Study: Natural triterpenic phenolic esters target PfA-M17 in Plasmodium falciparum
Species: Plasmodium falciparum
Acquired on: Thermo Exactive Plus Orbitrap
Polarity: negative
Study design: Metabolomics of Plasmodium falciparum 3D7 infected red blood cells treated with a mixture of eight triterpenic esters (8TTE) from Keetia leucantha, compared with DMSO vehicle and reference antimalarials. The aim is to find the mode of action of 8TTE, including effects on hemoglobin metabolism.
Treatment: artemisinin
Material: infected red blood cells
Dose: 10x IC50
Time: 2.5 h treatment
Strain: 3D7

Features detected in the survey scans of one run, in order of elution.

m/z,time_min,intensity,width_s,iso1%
527.295,17.74,4.1e5,5,-
515.295,17.75,1.0e6,5,25
460.253,17.76,4.4e5,5,21
487.300,17.76,3.7e5,5,29
270.206,17.78,1.4e6,9,17
282.206,17.80,1.3e6,7,18
343.258,17.81,2.7e6,20,19
385.305,17.81,1.8e6,14,25
340.247,17.81,1.1e6,7,20
268.154,17.81,1.0e6,6,14
374.253,17.81,3.8e5,7,23
356.243,17.82,1.1e6,6,19
411.321,17.82,6.5e5,6,26
408.273,17.82,6.5e5,6,26
342.263,17.82,3.7e5,5,-
283.238,17.83,3.8e5,14,-
360.237,17.84,1.4e6,6,19
427.352,17.84,7.6e5,6,28
282.242,17.85,1.1e6,6,21
369.274,17.85,3.9e5,10,24
320.206,17.86,5.1e5,8,20
299.269,17.87,2.5e6,9,-
573.409,17.87,1.9e6,6,31
533.414,17.87,1.8e6,5,28
284.186,17.87,1.4e6,5,16
581.450,17.87,5.8e5,7,31
600.529,17.87,5.2e5,5,38
353.279,17.88,1.6e6,7,21
270.133,17.88,1.2e6,6,13
547.430,17.88,9.9e5,5,30
406.277,17.88,7.3e5,5,15
384.237,17.88,6.3e5,5,30
362.270,17.88,5.5e5,6,17
545.414,17.88,5.0e5,5,35
459.378,17.88,4.9e5,7,-
327.263,17.88,4.3e5,6,-
558.445,17.88,4.2e5,8,31
601.513,17.89,1.1e6,4,35
344.242,17.89,6.4e5,7,20
530.404,17.89,5.1e5,4,26
557.414,17.90,2.7e6,5,32
529.419,17.90,1.7e6,13,32
301.211,17.90,1.1e6,7,13
260.149,17.91,1.5e6,6,12
383.290,17.91,5.9e5,11,34
483.305,17.91,5.4e5,7,-
509.429,17.91,5.0e5,5,-
517.419,17.92,4.1e6,5,29
585.518,17.92,1.5e6,4,35
289.164,17.92,1.3e6,7,14
584.534,17.92,1.3e6,6,46
526.456,17.92,8.2e5,6,32
568.503,17.92,7.9e5,6,26
599.461,17.92,7.0e5,6,25
543.399,17.92,6.7e5,6,32
510.425,17.92,4.5e5,5,31
598.477,17.92,3.9e5,13,-
514.409,17.92,2.1e6,4,30
531.435,17.92,1.7e6,7,35
390.282,17.92,1.4e6,7,20
344.206,17.92,8.5e5,7,-
591.505,17.92,8.2e5,6,34
528.435,17.92,7.6e5,7,31
389.286,17.92,7.1e5,7,19
458.346,17.92,6.1e5,7,-
460.362,17.92,5.9e5,8,35
320.234,17.92,5.8e5,6,-
285.252,17.92,5.2e5,6,-
496.398,17.92,4.0e5,4,31
527.404,17.93,3.4e6,6,29
443.383,17.93,3.2e6,6,24
511.409,17.93,2.3e6,6,30
289.211,17.93,2.0e6,7,15
514.456,17.93,2.0e6,5,28
351.263,17.93,1.8e6,6,-
366.260,17.93,1.3e6,10,24
285.257,17.93,1.3e6,5,-
653.555,17.93,1.1e6,6,42
344.279,17.93,9.0e5,7,-
583.466,17.93,7.8e5,7,31
555.435,17.93,7.1e5,6,34
499.409,17.93,6.7e5,11,-
304.174,17.93,6.4e5,7,-
326.232,17.93,6.3e5,6,-
499.446,17.93,5.7e5,8,37
482.203,17.93,4.8e5,8,-
380.245,17.93,4.6e5,6,-
545.451,17.93,4.3e5,6,43
516.424,17.93,4.1e5,6,-
582.482,17.93,3.8e5,8,43
302.159,17.93,3.8e5,8,-
542.451,17.94,2.6e6,5,30
498.433,17.94,1.1e6,10,-
429.314,17.94,9.6e5,7,-
543.435,17.95,2.1e6,5,31
597.409,17.95,7.7e5,4,41
499.336,17.95,4.6e5,5,-
284.250,17.96,2.2e6,6,-
541.383,17.96,1.3e6,4,23
515.294,17.96,7.2e5,8,28
487.300,17.96,5.5e5,8,-
284.270,17.96,5.3e5,9,-
284.391,17.96,4.7e5,6,-
458.274,17.96,4.6e5,6,-
487.336,17.96,4.5e5,9,-
352.267,17.96,4.4e5,6,-
458.310,17.96,4.0e5,5,-
252.195,17.96,3.9e5,7,-
428.311,17.97,3.9e6,8,-
317.206,17.97,3.8e6,6,17
497.430,17.97,3.6e6,10,-
541.347,17.97,2.6e6,7,32
485.285,17.97,2.6e6,6,27
257.186,17.97,1.8e6,8,16
255.122,17.97,1.8e6,5,15
508.409,17.97,1.5e6,7,34
282.170,17.97,1.4e6,7,15
485.357,17.97,1.2e6,4,23
318.190,17.97,9.5e5,8,24
501.316,17.97,5.8e5,7,27
524.404,17.97,3.7e5,9,-
553.456,17.98,2.8e6,6,34
511.372,17.98,6.4e5,5,31
522.352,17.99,9.9e5,6,26
466.326,17.99,9.8e5,5,26
500.332,17.99,4.4e5,7,-
471.341,18.00,2.9e6,4,24
328.211,18.00,2.7e6,7,19
511.336,18.00,1.9e6,5,30
489.316,18.00,6.2e5,8,29
447.295,18.00,5.1e5,5,-
331.222,18.00,4.1e5,24,-
353.047,18.00,3.8e5,4,-
471.305,18.01,3.9e6,5,28
356.242,18.01,8.3e5,6,24
316.211,18.02,3.7e6,6,17
264.136,18.02,8.5e5,6,-
275.185,18.02,3.8e5,7,-
452.311,18.03,5.5e5,6,27
453.368,18.03,4.4e5,7,34
492.415,18.03,4.1e5,7,43
582.446,18.03,3.7e5,21,-
565.456,18.04,2.5e6,6,39
399.321,18.04,1.6e6,8,26
368.242,18.04,4.9e5,6,-
259.173,18.04,4.2e5,6,-
388.269,18.04,3.8e5,6,-
542.378,18.05,9.9e5,5,29
584.498,18.06,2.1e6,4,34
387.285,18.06,7.6e5,6,22
301.175,18.06,4.7e5,7,-
299.232,18.06,1.0e6,7,20
335.209,18.06,5.5e5,6,-
411.321,18.06,4.7e5,6,-
298.273,18.06,3.9e5,4,-
507.341,18.09,2.6e6,6,29
253.191,18.09,1.7e6,6,15
566.451,18.09,7.2e5,7,33
450.296,18.10,2.8e6,6,27
300.180,18.10,2.7e6,6,14
525.352,18.10,2.5e6,6,28
469.289,18.10,2.2e6,6,27
540.363,18.10,1.8e6,6,31
424.089,18.10,1.2e6,8,-
457.326,18.10,1.2e6,12,26
480.342,18.10,9.0e5,4,23
261.169,18.10,8.8e5,6,-
539.331,18.10,8.8e5,7,34
465.294,18.10,6.9e5,4,32
513.352,18.10,6.7e5,25,-
483.305,18.10,6.4e5,16,-
454.325,18.10,6.1e5,8,31
386.253,18.10,5.8e5,15,-
331.171,18.10,5.6e5,8,-
636.492,18.10,4.6e5,7,39
473.321,18.11,2.8e6,13,26
287.196,18.11,1.8e6,6,18
499.300,18.11,1.7e6,8,27
308.146,18.11,1.3e6,7,-
262.120,18.11,7.6e5,7,17
459.305,18.11,7.2e5,13,-
585.409,18.11,7.0e5,4,25
400.232,18.11,5.9e5,11,23
472.289,18.11,5.9e5,5,24
556.357,18.11,5.7e5,12,40
497.321,18.11,5.0e5,19,-
475.276,18.12,3.3e6,6,27
413.357,18.12,5.5e5,6,-
436.218,18.12,3.7e5,7,-
511.409,18.13,3.5e6,6,33
443.311,18.14,1.6e6,6,25
482.358,18.14,4.2e5,12,-
471.305,18.15,2.9e6,6,29
523.336,18.15,2.1e6,6,33
484.337,18.15,1.6e6,7,32
332.168,18.15,1.4e6,8,-
453.282,18.15,1.0e6,4,-
256.227,18.15,6.7e5,6,19
524.368,18.15,6.1e5,28,31
553.347,18.15,5.5e5,7,31
